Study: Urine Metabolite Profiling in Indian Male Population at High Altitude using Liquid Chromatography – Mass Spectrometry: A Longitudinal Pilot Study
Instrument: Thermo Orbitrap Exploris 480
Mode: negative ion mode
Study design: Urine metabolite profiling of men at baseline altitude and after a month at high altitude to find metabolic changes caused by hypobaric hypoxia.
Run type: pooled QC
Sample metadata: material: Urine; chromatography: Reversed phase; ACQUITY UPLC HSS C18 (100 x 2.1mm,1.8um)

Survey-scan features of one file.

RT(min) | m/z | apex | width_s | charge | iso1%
5.33 | 612.137 | 1.1e7 | 5 | 1 | 31
5.33 | 119.035 | 1.0e7 | 27 | - | -
5.33 | 403.196 | 7.3e6 | 4 | - | -
5.33 | 405.175 | 6.8e6 | 15 | - | -
5.33 | 451.100 | 5.4e6 | 5 | - | -
5.33 | 242.012 | 5.1e6 | 5 | - | -
5.33 | 618.185 | 4.8e6 | 13 | 1 | 28
5.33 | 664.109 | 3.3e6 | 4 | - | -
5.33 | 439.136 | 3.3e6 | 4 | - | -
5.33 | 399.187 | 2.8e6 | 4 | - | -
5.33 | 630.148 | 2.5e6 | 12 | - | -
5.35 | 157.050 | 1.5e7 | 4 | - | -
5.35 | 369.027 | 1.5e7 | 7 | 1 | 14
5.35 | 554.096 | 1.3e7 | 4 | - | -
5.35 | 227.001 | 5.4e6 | 6 | - | -
5.35 | 672.073 | 4.9e6 | 8 | - | -
5.35 | 225.076 | 4.0e6 | 3 | - | -
5.35 | 242.103 | 3.3e6 | 5 | - | -
5.35 | 527.115 | 2.6e6 | 11 | - | -
5.35 | 558.163 | 2.5e6 | 13 | - | -
5.35 | 595.086 | 2.5e6 | 4 | - | -
5.37 | 180.066 | 1.6e7 | 6 | - | -
5.37 | 231.033 | 1.1e7 | 6 | - | -
5.37 | 291.958 | 8.4e6 | 9 | - | -
5.37 | 742.194 | 8.4e6 | 5 | - | -
5.37 | 212.009 | 8.2e6 | 6 | - | -
5.37 | 505.229 | 6.5e6 | 7 | 1 | 18
5.37 | 736.187 | 6.1e6 | 4 | - | -
5.37 | 246.991 | 5.7e6 | 7 | - | -
5.37 | 113.061 | 5.6e6 | 7 | - | -
5.37 | 529.184 | 5.0e6 | 4 | - | -
5.37 | 556.112 | 4.5e6 | 5 | - | -
5.37 | 195.810 | 4.2e6 | 10 | - | -
5.37 | 343.102 | 3.1e6 | 10 | - | -
5.37 | 229.976 | 3.0e6 | 4 | - | -
5.37 | 655.046 | 2.8e6 | 9 | - | -
5.38 | 425.010 | 1.7e7 | 10 | 1 | 26
5.38 | 245.012 | 1.3e7 | 5 | - | -
5.38 | 211.996 | 1.1e7 | 9 | - | -
5.38 | 307.121 | 8.4e6 | 5 | - | -
5.38 | 301.128 | 7.5e6 | 14 | - | -
5.38 | 191.034 | 7.2e6 | 4 | - | -
5.38 | 261.133 | 5.5e6 | 6 | - | -
5.38 | 667.137 | 4.2e6 | 5 | - | -
5.38 | 242.116 | 3.4e6 | 5 | - | -
5.38 | 135.045 | 3.4e6 | 13 | - | -
5.38 | 223.108 | 3.4e6 | 5 | - | -
5.38 | 628.169 | 3.3e6 | 5 | - | -
5.38 | 255.991 | 3.3e6 | 7 | - | -
5.38 | 243.032 | 2.9e6 | 5 | - | -
5.38 | 327.065 | 2.7e6 | 4 | - | -
5.38 | 668.163 | 2.6e6 | 5 | - | -
5.38 | 587.281 | 2.5e6 | 4 | - | -
5.40 | 599.244 | 1.8e7 | 4 | 1 | 29
5.40 | 443.064 | 6.4e6 | 4 | - | -
5.40 | 542.096 | 5.4e6 | 5 | - | -
5.40 | 229.017 | 3.9e6 | 8 | - | -
5.40 | 342.100 | 3.7e6 | 4 | - | -
5.40 | 632.164 | 3.4e6 | 10 | - | -
5.40 | 217.017 | 2.8e6 | 6 | - | -
5.40 | 556.148 | 2.6e6 | 7 | - | -
5.42 | 570.127 | 1.1e7 | 6 | - | -
5.42 | 614.189 | 1.1e7 | 6 | 1 | 27
5.42 | 616.169 | 1.1e7 | 27 | 1 | 22
5.42 | 375.129 | 1.0e7 | 6 | - | -
5.42 | 317.033 | 9.8e6 | 5 | - | -
5.42 | 339.028 | 9.2e6 | 5 | - | -
5.42 | 588.138 | 8.6e6 | 5 | 1 | 33
5.42 | 550.064 | 6.3e6 | 4 | - | -
5.42 | 300.054 | 5.9e6 | 5 | - | -
5.42 | 353.087 | 5.5e6 | 5 | - | -
5.42 | 670.173 | 4.8e6 | 6 | - | -
5.42 | 329.087 | 4.6e6 | 7 | - | -
5.42 | 337.056 | 3.9e6 | 4 | - | -
5.42 | 212.010 | 3.5e6 | 7 | - | -
5.42 | 272.023 | 3.3e6 | 5 | - | -
5.42 | 586.122 | 3.0e6 | 9 | - | -
5.43 | 259.027 | 1.8e7 | 6 | 1 | 11
5.43 | 401.180 | 1.8e7 | 5 | 1 | 20
5.43 | 175.024 | 1.6e7 | 7 | - | -
5.43 | 287.124 | 1.6e7 | 5 | 1 | 15
5.43 | 269.113 | 1.2e7 | 5 | - | -
5.43 | 162.023 | 8.3e6 | 6 | - | -
5.43 | 279.054 | 7.0e6 | 5 | - | -
5.43 | 291.017 | 6.3e6 | 7 | - | -
5.43 | 622.161 | 6.0e6 | 5 | - | -
5.43 | 335.134 | 5.8e6 | 11 | 1 | 26
5.43 | 574.159 | 5.4e6 | 6 | 1 | 29
5.43 | 157.087 | 5.3e6 | 12 | - | -
5.43 | 170.082 | 4.4e6 | 7 | - | -
5.43 | 660.195 | 3.7e6 | 15 | - | -
5.43 | 231.087 | 3.5e6 | 15 | - | -
5.43 | 514.094 | 3.5e6 | 5 | - | -
5.43 | 312.017 | 2.5e6 | 5 | - | -
5.43 | 223.960 | 2.5e6 | 10 | - | -
5.45 | 199.097 | 1.1e7 | 16 | - | -
5.45 | 409.153 | 8.6e6 | 5 | - | -
5.45 | 597.229 | 8.5e6 | 8 | 1 | 33
5.45 | 512.085 | 5.9e6 | 3 | - | -
5.45 | 221.963 | 5.8e6 | 10 | - | -
